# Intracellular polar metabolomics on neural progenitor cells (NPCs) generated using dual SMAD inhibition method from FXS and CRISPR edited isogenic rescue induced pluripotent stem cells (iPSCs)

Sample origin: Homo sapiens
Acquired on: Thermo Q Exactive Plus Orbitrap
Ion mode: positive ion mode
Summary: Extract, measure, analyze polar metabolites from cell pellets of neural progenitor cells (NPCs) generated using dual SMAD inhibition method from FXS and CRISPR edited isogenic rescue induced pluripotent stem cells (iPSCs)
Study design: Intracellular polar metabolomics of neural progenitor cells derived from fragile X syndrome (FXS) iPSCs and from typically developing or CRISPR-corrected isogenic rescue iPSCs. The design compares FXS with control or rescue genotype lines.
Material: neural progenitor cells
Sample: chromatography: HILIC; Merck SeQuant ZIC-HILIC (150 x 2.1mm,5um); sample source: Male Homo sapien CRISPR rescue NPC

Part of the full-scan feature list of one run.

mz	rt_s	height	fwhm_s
166.105	503	7.4e4	13
234.133	503	6.6e4	11
119.118	505	3.6e5	17
294.202	505	2.5e5	81
190.071	505	2.2e5	10
155.042	505	1.4e5	17
177.025	505	1.3e5	7
97.029	505	1.2e5	48
178.072	505	7.3e4	14
325.112	505	6.4e4	6
132.149	506	2.0e5	101
127.039	506	1.4e5	17
253.085	506	1.1e5	9
194.081	506	8.0e4	11
212.084	506	6.7e4	11
183.113	508	3.6e5	28
112.051	508	2.6e5	20
167.118	508	2.3e5	61
124.041	508	1.4e5	51
179.081	508	1.2e5	27
344.065	508	1.2e5	10
187.144	508	9.9e4	27
186.196	508	8.6e4	27
72.045	508	8.6e4	24
169.133	508	7.8e4	19
144.138	508	7.8e4	14
228.134	508	7.1e4	9
408.050	509	9.6e4	10
189.159	509	9.3e4	26
361.182	510	3.8e5	14
99.092	510	2.4e5	43
386.068	510	1.9e5	11
105.106	510	7.4e4	16
156.113	512	1.6e5	110
237.087	512	1.2e5	20
168.149	512	9.0e4	16
615.174	512	8.9e4	6
153.121	512	7.2e4	11
152.082	512	6.9e4	10
87.044	513	3.3e5	14
180.032	513	2.5e5	11
91.054	513	1.7e5	28
106.099	513	1.0e5	24
101.060	513	7.6e4	7
163.144	513	6.2e4	7
233.059	515	1.7e5	11
477.113	515	1.7e5	9
493.090	515	1.5e5	7
659.137	515	1.1e5	6
346.046	516	3.3e5	11
352.054	516	2.9e5	14
183.080	516	2.4e5	13
519.178	516	1.3e5	11
541.160	516	1.2e5	10
82.014	516	1.0e5	19
210.112	516	8.4e4	20
292.186	516	7.9e4	23
281.190	516	7.7e4	10
154.050	516	7.5e4	17
172.144	516	6.6e4	11
226.037	518	4.2e5	11
317.082	518	3.7e5	10
192.024	518	3.5e5	9
245.059	518	2.4e5	16
170.042	518	1.9e5	7
225.144	518	1.5e5	46
227.033	518	1.4e5	16
200.058	518	1.3e5	7
252.107	518	1.3e5	7
568.184	518	1.2e5	11
264.101	518	1.1e5	9
188.091	518	1.0e5	34
194.092	518	1.0e5	21
136.076	518	8.2e4	14
150.091	518	7.4e4	14
117.066	518	6.8e4	17
237.196	518	6.5e4	14
85.029	519	2.9e5	11
333.060	519	2.7e5	10
142.097	519	2.5e5	50
132.054	519	2.2e5	10
193.154	519	1.9e5	26
146.129	519	1.5e5	33
256.081	519	1.5e5	14
220.019	519	1.5e5	6
277.061	519	1.3e5	24
85.042	519	1.3e5	7
211.056	519	1.0e5	10
213.094	519	9.8e4	38
216.170	519	8.8e4	13
131.034	520	3.9e5	11
315.205	520	1.4e5	41
117.139	520	9.6e4	20
176.055	522	3.0e5	10
513.138	522	2.6e5	10
198.037	522	1.9e5	6
240.086	522	1.7e5	11
216.063	522	1.6e5	10
362.009	522	1.5e5	8
180.138	522	1.1e5	13
